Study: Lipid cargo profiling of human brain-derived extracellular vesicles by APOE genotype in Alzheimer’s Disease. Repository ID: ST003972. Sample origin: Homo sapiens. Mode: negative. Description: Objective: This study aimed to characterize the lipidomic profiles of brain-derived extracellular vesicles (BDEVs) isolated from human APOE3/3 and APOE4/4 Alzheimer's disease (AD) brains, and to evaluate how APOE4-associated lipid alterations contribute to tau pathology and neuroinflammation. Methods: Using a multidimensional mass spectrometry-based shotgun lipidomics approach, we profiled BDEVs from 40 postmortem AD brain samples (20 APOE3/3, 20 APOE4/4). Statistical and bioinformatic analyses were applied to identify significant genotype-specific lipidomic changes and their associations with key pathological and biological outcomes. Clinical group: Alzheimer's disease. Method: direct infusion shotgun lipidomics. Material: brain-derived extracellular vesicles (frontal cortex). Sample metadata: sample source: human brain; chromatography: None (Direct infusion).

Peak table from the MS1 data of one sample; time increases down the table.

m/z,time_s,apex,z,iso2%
742.497,170,7.0e4,-,-
892.534,170,6.7e4,-,-
837.583,170,6.5e4,-,-
882.513,170,6.5e4,-,-
596.357,170,6.4e4,-,-
739.510,170,6.4e4,-,-
914.640,170,6.2e4,1,-
880.498,170,6.2e4,-,-
846.661,170,6.2e4,-,-
973.785,170,6.0e4,-,-
762.507,170,5.9e4,-,-
949.530,170,5.6e4,-,-
798.530,170,5.6e4,-,-
854.521,170,5.5e4,-,-
686.476,170,5.4e4,-,-
819.535,170,5.4e4,-,-
735.521,170,5.2e4,-,-
842.952,170,5.0e4,-,-
748.501,170,4.9e4,-,-
782.532,170,4.9e4,-,-
850.524,170,4.7e4,-,-
804.540,170,4.6e4,-,-
823.565,170,4.4e4,-,-
754.576,170,4.3e4,-,-
800.507,170,4.2e4,-,-
818.582,170,4.2e4,-,-
723.515,170,4.1e4,-,-
718.540,170,4.1e4,-,-
677.492,170,3.8e4,-,-
724.528,170,3.8e4,-,-
728.012,170,7.9e4,-,-
675.942,170,4.8e4,-,-
760.551,170,4.6e4,-,-
784.512,170,4.5e4,-,-
699.478,170,3.7e4,-,-
851.640,171,4.7e4,-,-
728.562,172,7.9e4,-,-
826.490,172,1.0e5,-,-
846.640,172,8.8e4,-,-
833.519,172,8.7e4,-,-
834.565,172,8.2e4,-,-
696.607,172,6.5e4,-,-
627.532,172,5.2e4,-,-
850.636,172,5.2e4,-,-
873.679,172,4.8e4,-,-
854.935,172,4.3e4,-,-
799.565,172,4.2e4,-,-
835.647,172,3.8e4,-,-
807.552,172,3.7e4,-,-
660.554,172,3.3e4,-,-
594.341,173,4.4e4,-,-
786.567,173,8.3e4,1,-
779.574,173,8.2e4,-,-
809.517,173,7.9e4,-,-
867.595,173,6.5e4,-,-
881.519,173,5.9e4,-,-
736.989,173,4.5e4,-,-
807.504,173,4.1e4,-,-
570.466,173,4.0e4,-,-
759.941,173,3.9e4,-,-
908.925,173,3.4e4,-,-
620.945,173,3.4e4,-,-
925.926,173,3.4e4,-,-
800.507,173,3.0e4,-,-
599.529,173,3.0e4,-,-
604.951,174,3.6e4,-,-
786.948,174,3.0e4,-,-
667.945,175,3.0e4,-,-
661.547,175,2.8e4,-,-
861.946,175,2.6e4,-,-
736.951,176,2.7e4,-,-
601.461,176,2.5e4,-,-
668.576,176,2.2e4,-,-
588.956,176,2.1e4,-,-
635.385,176,3.1e4,-,-
927.938,176,2.8e4,-,-
650.403,176,2.4e4,-,-
918.949,176,2.3e4,-,-
740.983,176,2.1e4,-,-
804.938,176,1.8e4,-,-
736.487,177,3.2e4,-,-
752.850,177,2.1e4,-,-
559.142,177,2.0e4,-,-
682.508,178,2.5e4,-,-
649.902,179,3.0e4,-,-
790.939,179,2.0e4,-,-
625.944,179,2.9e4,-,-
862.609,179,2.6e4,-,-
624.954,179,2.5e4,-,-
594.379,180,2.9e4,-,-
587.319,180,2.6e4,-,-
850.524,180,2.5e4,-,-
778.540,181,2.6e4,-,-
866.519,181,2.5e4,-,-
868.564,181,2.3e4,-,-
641.350,181,2.1e4,-,-
830.551,181,2.1e4,-,-
828.936,181,1.9e4,-,-
769.502,181,2.5e4,-,-
850.643,182,3.4e4,-,-
